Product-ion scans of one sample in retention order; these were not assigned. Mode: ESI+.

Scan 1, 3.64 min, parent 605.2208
ProductMz, Abundance
153.019, 45
249.116, 41
250.116, 49
605.221, 999

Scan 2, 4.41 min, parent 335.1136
ProductMz, Abundance
122.036, 31
123.045, 54
137.060, 644
138.062, 58
142.026, 45
153.057, 35
167.021, 21
167.071, 796
168.076, 116
181.050, 999
182.053, 92
183.078, 58
211.077, 71
239.068, 22
243.102, 25
271.099, 49
288.100, 48

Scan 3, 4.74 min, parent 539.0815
ProductMz, Abundance
181.055, 20
328.993, 33
405.025, 47
433.021, 95
460.013, 24
461.017, 130
462.024, 41
493.040, 999
494.044, 359
495.047, 62

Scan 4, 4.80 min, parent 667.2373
ProductMz, Abundance
440.145, 198
441.143, 65
622.028, 240
665.221, 70
667.237, 999

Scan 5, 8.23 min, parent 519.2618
ProductMz, Abundance
307.109, 106
363.174, 165
364.171, 38
519.261, 999

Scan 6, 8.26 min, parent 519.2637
ProductMz, Abundance
251.045, 48
307.109, 79
363.175, 182
519.262, 999

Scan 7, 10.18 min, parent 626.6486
ProductMz, Abundance
190.899, 48
393.969, 28
394.980, 31
415.965, 33
433.997, 25
456.997, 33
475.997, 27
477.006, 32
477.989, 31
478.987, 51
541.006, 121
542.013, 69
559.026, 59
622.017, 46
623.032, 999
623.908, 26
624.033, 742
625.034, 70

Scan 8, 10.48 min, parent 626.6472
ProductMz, Abundance
190.900, 89
232.922, 35
268.946, 32
289.941, 39
309.949, 32
393.967, 30
394.969, 42
415.970, 33
456.992, 32
457.989, 30
476.001, 33
477.001, 59
477.986, 42
478.995, 118
540.011, 43
540.972, 30
541.012, 213
542.008, 87
558.016, 44
559.026, 42
560.021, 35
621.999, 33
622.946, 30
623.030, 999
624.036, 731
625.039, 77

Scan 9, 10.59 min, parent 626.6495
ProductMz, Abundance
190.902, 49
331.956, 21
351.953, 41
394.968, 23
415.972, 37
456.996, 22
476.997, 23
477.994, 46
478.988, 39
540.003, 41
541.010, 159
542.010, 34
559.014, 31
560.025, 26
622.030, 65
623.033, 999
624.035, 666
624.378, 23
625.036, 83

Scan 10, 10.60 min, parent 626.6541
ProductMz, Abundance
190.901, 61
393.963, 34
394.976, 55
413.973, 27
415.983, 37
416.971, 29
456.992, 34
476.996, 35
477.998, 32
478.992, 50
540.006, 34
541.006, 184
542.007, 47
559.024, 72
560.016, 33
622.029, 55
623.031, 999
623.374, 26
624.033, 735
625.037, 109

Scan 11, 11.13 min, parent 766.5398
ProductMz, Abundance
101.070, 428
175.135, 442
186.124, 480
203.054, 595
380.244, 438
389.254, 433
409.268, 419
415.940, 395
438.287, 733
438.788, 609
447.293, 528
454.964, 542
455.296, 471
467.312, 999
493.668, 795
496.329, 471
505.330, 371
525.355, 480
532.018, 423
551.703, 442
554.368, 361
563.361, 376
583.399, 366
583.890, 514
612.422, 599
641.429, 642
670.961, 719
699.490, 533
699.985, 380
700.489, 604
737.501, 571
763.546, 380

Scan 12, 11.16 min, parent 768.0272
ProductMz, Abundance
117.091, 119
175.132, 82
244.165, 70
380.753, 112
389.250, 98
409.266, 101
409.770, 66
415.950, 126
435.291, 119
438.290, 85
454.967, 65
467.310, 111
473.979, 102
474.317, 66
496.330, 98
496.832, 73
497.335, 69
513.002, 83
525.351, 78
525.851, 82
532.021, 84
532.352, 129
554.375, 159
554.864, 91
583.393, 135
612.404, 135
641.434, 94
641.942, 143
670.454, 169
670.959, 76
699.476, 71
699.981, 125
738.514, 79
768.022, 999

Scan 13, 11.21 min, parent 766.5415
ProductMz, Abundance
157.108, 548
371.233, 447
380.244, 713
409.265, 756
435.291, 568
438.292, 717
438.788, 447
447.296, 517
467.309, 454
467.810, 376
473.983, 709
474.326, 360
493.666, 533
493.995, 380
494.336, 447
496.325, 635
496.831, 650
505.336, 447
512.683, 392
525.351, 846
525.846, 478
551.375, 474
554.377, 858
554.873, 932
555.378, 400
583.386, 670
612.416, 999
621.417, 423
641.436, 776
641.935, 447
670.458, 552
699.477, 615
728.492, 490
729.000, 599
737.511, 408
758.020, 419

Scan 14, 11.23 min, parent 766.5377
ProductMz, Abundance
117.091, 501
175.136, 570
186.125, 449
203.055, 344
371.241, 455
380.244, 393
380.742, 328
409.267, 537
409.776, 367
415.936, 334
435.284, 455
438.291, 999
438.787, 393
447.291, 357
467.312, 632
467.811, 337
487.329, 475
493.322, 350
493.661, 393
496.332, 911
525.349, 691
525.856, 459
552.035, 442
554.376, 655
554.875, 639
583.398, 806
583.898, 518
612.413, 766
621.422, 337
641.437, 468
679.457, 328
699.475, 655
699.978, 406
729.509, 347
737.499, 488
758.023, 380

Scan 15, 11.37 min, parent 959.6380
ProductMz, Abundance
87.045, 45
157.121, 37
175.132, 32
229.135, 32
307.265, 40
417.246, 34
533.327, 30
649.407, 43
707.462, 65
765.489, 31
957.159, 52
957.659, 53
959.637, 999

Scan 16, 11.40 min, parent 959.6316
ProductMz, Abundance
87.046, 67
99.081, 55
117.095, 33
175.131, 36
359.210, 36
417.242, 43
475.282, 39
533.334, 51
591.375, 89
649.418, 62
707.451, 38
823.537, 37
881.569, 38
957.156, 34
957.654, 48
959.636, 999

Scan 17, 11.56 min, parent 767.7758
ProductMz, Abundance
115.078, 28
175.133, 42
186.122, 40
380.247, 62
409.266, 91
416.275, 32
435.289, 49
438.286, 84
447.287, 36
454.962, 48
455.302, 30
467.312, 49
467.811, 44
474.320, 31
493.330, 61
496.331, 94
496.835, 30
512.676, 29
525.347, 78
525.851, 45
554.374, 52
554.868, 45
583.391, 84
583.896, 48
612.410, 77
612.907, 42
621.411, 36
641.433, 61
641.933, 50
642.438, 39
667.787, 30
670.449, 47
670.959, 43
699.471, 40
699.979, 42
767.779, 999

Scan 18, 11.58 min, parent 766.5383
ProductMz, Abundance
157.104, 557
186.126, 412
313.197, 400
380.248, 673
409.268, 961
415.939, 392
416.269, 415
435.287, 349
438.292, 936
447.298, 534
454.971, 347
467.309, 999
467.816, 448
468.311, 475
473.977, 491
493.330, 478
493.660, 448
496.332, 680
496.830, 420
525.352, 685
525.852, 392
551.702, 572
554.371, 997
583.401, 615
583.895, 387
612.408, 837
612.913, 410
641.435, 739
641.943, 726
670.448, 362
670.958, 564
699.471, 354
699.975, 410
700.488, 364
757.525, 405
758.019, 377

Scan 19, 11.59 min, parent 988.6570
ProductMz, Abundance
87.045, 57
417.242, 76
475.291, 65
533.324, 44
591.373, 67
707.453, 66
765.488, 54
767.532, 45
823.543, 52
939.621, 82
986.687, 60
988.661, 999

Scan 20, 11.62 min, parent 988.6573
ProductMz, Abundance
87.047, 47
157.122, 35
591.386, 65
649.406, 33
707.454, 32
765.505, 62
823.542, 33
986.185, 40
986.692, 46
988.659, 999

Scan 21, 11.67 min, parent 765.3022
ProductMz, Abundance
117.091, 687
371.239, 368
380.247, 645
389.248, 356
409.263, 682
409.768, 347
415.937, 741
429.284, 429
435.288, 776
438.288, 657
438.794, 420
447.294, 392
467.313, 390
473.985, 882
474.311, 568
487.328, 394
493.329, 556
493.662, 380
496.329, 698
496.835, 377
512.672, 633
513.009, 572
525.351, 999
532.021, 352
532.352, 382
551.366, 368
554.370, 729
554.874, 474
583.390, 558
612.413, 744
612.917, 485
641.436, 514
670.461, 643
699.984, 380
728.496, 389
757.510, 359

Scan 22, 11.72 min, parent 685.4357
ProductMz, Abundance
685.279, 16
685.436, 999

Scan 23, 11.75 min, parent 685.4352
ProductMz, Abundance
685.435, 999

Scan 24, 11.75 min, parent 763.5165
ProductMz, Abundance
101.072, 999
102.075, 66
117.090, 38
186.125, 40
342.223, 35
380.245, 50
389.251, 43
409.269, 69
409.768, 34
415.943, 70
416.272, 68
435.285, 69
438.286, 66
438.790, 45
447.292, 39
467.307, 46
473.978, 92
474.316, 65
487.321, 40
493.325, 44
493.666, 44
496.329, 85
505.333, 39
525.352, 70
525.854, 44
532.025, 37
554.375, 97
583.392, 45
583.895, 64
612.410, 61
612.911, 34
641.433, 67
641.937, 76
670.451, 37
670.954, 48
699.476, 56

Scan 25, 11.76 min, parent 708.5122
ProductMz, Abundance
439.199, 119
440.199, 60
495.268, 664
496.268, 208
497.271, 54
551.329, 875
552.329, 303
553.334, 67
607.391, 999
608.394, 406
609.396, 130
663.452, 975
664.459, 430
665.469, 62
687.467, 23
705.455, 23
706.137, 44
708.511, 37

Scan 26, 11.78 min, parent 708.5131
ProductMz, Abundance
203.053, 41
439.204, 116
440.213, 40
495.267, 630
496.271, 198
551.325, 953
552.331, 410
553.335, 93
607.391, 999
608.391, 532
609.403, 56
663.455, 915
664.457, 429
665.456, 79
705.465, 66
708.514, 46

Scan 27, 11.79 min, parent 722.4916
ProductMz, Abundance
495.265, 88
496.265, 49
551.331, 130
552.328, 45
607.388, 126
608.397, 43
663.452, 93
664.459, 40
685.436, 999
686.440, 286

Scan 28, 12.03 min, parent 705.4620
ProductMz, Abundance
158.966, 106
203.053, 128
452.795, 77
475.289, 90
510.323, 105
649.417, 97
690.454, 80
691.135, 96
705.468, 999

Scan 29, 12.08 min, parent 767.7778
ProductMz, Abundance
99.081, 25
186.124, 33
351.227, 23
409.272, 50
409.771, 41
416.268, 29
435.284, 25
438.288, 54
438.788, 30
447.298, 35
467.310, 70
467.806, 40
468.320, 23
473.979, 44
493.325, 45
496.330, 52
525.348, 55
525.846, 33
532.026, 36
551.367, 23
554.370, 61
554.875, 38
583.397, 33
583.904, 32
612.412, 65
612.915, 25
641.428, 37
641.935, 50
642.438, 24
670.452, 63
699.475, 30
728.490, 34
737.504, 27
757.510, 29
758.024, 26
767.777, 999

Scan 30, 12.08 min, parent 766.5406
ProductMz, Abundance
101.071, 340
117.093, 412
175.132, 399
371.242, 359
409.268, 809
409.769, 471
415.943, 525
435.290, 461
438.286, 613
438.786, 544
467.316, 796
467.814, 372
473.985, 619
474.312, 482
474.654, 407
493.329, 616
493.661, 686
496.327, 889
496.837, 731
512.675, 394
524.348, 340
525.352, 490
532.692, 402
554.376, 859
554.874, 370
583.388, 450
583.895, 338
584.404, 480
612.409, 640
612.913, 388
641.427, 999
641.933, 720
670.449, 488
699.473, 555
699.973, 546
728.998, 346

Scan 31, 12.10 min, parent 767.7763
ProductMz, Abundance
186.120, 35
380.245, 26
409.272, 38
409.768, 28
415.941, 38
416.275, 23
438.286, 36
467.312, 64
468.308, 25
473.982, 45
474.315, 35
493.330, 33
493.666, 30
496.325, 35
496.831, 36
513.010, 30
525.344, 55
525.851, 24
554.368, 41
554.873, 44
583.395, 62
612.407, 66
612.913, 51
641.429, 38
641.933, 36
642.438, 31
670.458, 31
670.954, 28
679.456, 37
699.479, 33
699.972, 32
700.475, 23
728.501, 27
729.000, 24
757.514, 24
767.776, 999

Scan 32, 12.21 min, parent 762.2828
ProductMz, Abundance
157.110, 354
351.222, 326
371.248, 435
389.251, 481
409.264, 558
415.937, 493
435.283, 402
438.286, 674
447.296, 386
454.966, 435
467.310, 451
467.812, 283
473.977, 562
474.311, 431
493.324, 637
493.660, 279
493.999, 320
496.327, 671
505.330, 287
512.675, 410
525.349, 350
525.850, 285
526.348, 340
551.366, 410
554.369, 704
583.387, 999
583.895, 380
612.408, 526
612.918, 360
641.435, 510
641.937, 348
670.459, 307
670.961, 334
699.486, 287
728.493, 396
728.998, 311

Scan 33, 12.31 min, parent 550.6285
ProductMz, Abundance
176.064, 46
550.629, 999

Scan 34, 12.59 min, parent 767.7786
ProductMz, Abundance
186.125, 21
313.200, 33
351.231, 35
380.247, 20
389.258, 25
409.269, 32
415.940, 37
429.284, 31
438.290, 41
454.970, 22
467.308, 42
467.815, 22
493.322, 21
496.327, 32
505.335, 33
512.011, 24
525.355, 39
525.841, 30
532.021, 27
551.361, 22
554.372, 64
555.373, 22
583.394, 51
583.892, 32
612.412, 68
612.917, 28
641.438, 55
641.934, 34
670.457, 49
670.959, 50
699.474, 35
729.003, 23
737.511, 22
744.508, 25
758.017, 21
767.779, 999

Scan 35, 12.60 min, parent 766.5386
ProductMz, Abundance
117.091, 398
233.178, 512
371.241, 468
389.253, 369
409.274, 496
409.771, 388
415.932, 452
416.273, 312
435.287, 560
435.956, 302
438.291, 684
454.967, 340
467.310, 414
467.812, 404
493.326, 410
493.657, 391
496.334, 837
512.676, 423
525.349, 706
532.352, 356
554.371, 751
571.380, 366
583.401, 337
583.887, 337
612.415, 312
612.923, 799
641.433, 999
641.937, 563
642.438, 366
670.456, 423
670.963, 465
679.461, 318
699.484, 713
699.984, 519
700.489, 449
757.521, 465

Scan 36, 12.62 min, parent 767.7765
ProductMz, Abundance
175.131, 21
331.208, 22
380.247, 30
409.268, 60
409.771, 38
416.273, 57
435.289, 36
438.289, 66
438.791, 36
454.964, 26
467.303, 64
467.807, 43
473.982, 30
474.321, 33
493.323, 48
493.661, 28
496.324, 44
496.824, 45
512.680, 30
525.342, 56
525.849, 30
554.364, 36
554.869, 33
583.390, 27
583.891, 50
612.414, 62
612.909, 23
642.437, 24
670.449, 50
670.951, 49
699.473, 29
728.496, 37
737.508, 32
758.012, 35
758.515, 24
767.777, 999

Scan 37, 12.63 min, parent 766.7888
ProductMz, Abundance
186.122, 382
331.212, 443
380.247, 881
409.266, 985
409.768, 391
415.938, 636
435.288, 872
438.288, 815
438.787, 519
454.971, 523
467.308, 825
467.811, 768
473.982, 787
474.314, 599
493.330, 443
496.328, 942
505.333, 396
512.676, 716
525.355, 688
525.847, 523
532.028, 848
554.367, 744
570.711, 415
574.874, 391
583.388, 839
612.409, 877
612.911, 575
641.436, 999
641.942, 787
670.450, 792
670.944, 452
699.491, 726
728.986, 410
729.498, 579
737.500, 650
757.524, 641

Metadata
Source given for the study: food fermentation metagenome
Acquired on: maXis
Preparation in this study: Standard ethanol extraction; C18 reversed-phase UHPLC, Bruker maXis Impact QTOF, positive polarity LC-MS/MS.
Study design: Untargeted metabolomics survey of fermented liquids, beverages and infant formulas from the Global FoodOmics project, extracted with ethanol. The runs cover many different food types with no treatment design; blanks and standard mixes are included.
Sample: extract: ethanol; method: C18 RP-UHPLC, positive polarity, maXis Impact
Study: GFOP - Food - Plate18 fermentedLQ
